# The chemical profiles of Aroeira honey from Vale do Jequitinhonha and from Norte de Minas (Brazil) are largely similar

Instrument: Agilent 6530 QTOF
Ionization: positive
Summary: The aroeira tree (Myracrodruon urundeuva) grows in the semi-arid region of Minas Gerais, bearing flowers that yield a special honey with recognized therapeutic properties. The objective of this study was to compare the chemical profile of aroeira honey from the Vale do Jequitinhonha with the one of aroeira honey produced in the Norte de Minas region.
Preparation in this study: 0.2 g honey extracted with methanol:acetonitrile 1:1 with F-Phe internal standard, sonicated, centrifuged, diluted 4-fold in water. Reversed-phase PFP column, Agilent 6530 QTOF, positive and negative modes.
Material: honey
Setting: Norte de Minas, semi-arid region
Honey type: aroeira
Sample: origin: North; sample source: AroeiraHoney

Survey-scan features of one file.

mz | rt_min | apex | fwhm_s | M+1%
130.120 | 11.70 | 1.8e4 | 6 | 9
277.131 | 11.71 | 7.7e3 | 5 | 28
293.126 | 11.77 | 1.3e4 | 5 | 27
393.114 | 11.77 | 4.8e3 | 5 | 27
234.059 | 11.78 | 6.3e3 | 5 | -
190.999 | 11.79 | 8.8e4 | 4 | 9
343.047 | 11.79 | 4.5e4 | 3 | 17
327.069 | 11.79 | 1.5e4 | 4 | 32
153.052 | 11.79 | 1.0e4 | 4 | 12
495.095 | 11.79 | 8.9e3 | 3 | 33
237.005 | 11.79 | 6.9e3 | 4 | -
121.049 | 11.79 | 6.7e3 | 28 | -
250.036 | 11.79 | 6.4e3 | 4 | -
309.128 | 11.79 | 5.8e3 | 4 | 24
135.041 | 11.80 | 6.6e4 | 4 | 10
109.062 | 11.80 | 2.0e4 | 5 | 10
216.048 | 11.80 | 9.9e3 | 5 | -
247.998 | 11.80 | 9.2e3 | 5 | 22
321.121 | 11.81 | 8.9e3 | 5 | 19
267.117 | 11.82 | 2.3e4 | 4 | 16
283.082 | 11.82 | 4.8e3 | 4 | 21
345.150 | 11.87 | 1.2e4 | 6 | 19
107.072 | 11.87 | 7.2e3 | 112 | -
137.057 | 11.87 | 6.3e3 | 5 | -
347.082 | 11.92 | 7.9e3 | 54 | -
293.126 | 11.92 | 5.0e3 | 5 | 32
267.060 | 11.93 | 1.1e4 | 36 | -
122.095 | 11.94 | 3.0e4 | 137 | 13
347.117 | 11.95 | 7.8e3 | 35 | -
309.129 | 11.95 | 7.2e3 | 4 | 20
315.148 | 11.96 | 6.0e3 | 5 | 16
323.137 | 11.97 | 5.7e4 | 4 | 22
178.083 | 11.97 | 1.1e4 | 5 | 16
132.078 | 11.97 | 8.6e3 | 5 | -
334.104 | 11.98 | 1.7e4 | 53 | -
277.131 | 11.98 | 1.0e4 | 4 | 22
305.126 | 11.98 | 7.0e3 | 4 | 18
375.197 | 11.98 | 7.0e3 | 11 | -
297.108 | 11.98 | 5.0e3 | 5 | -
351.093 | 11.99 | 6.1e3 | 41 | 26
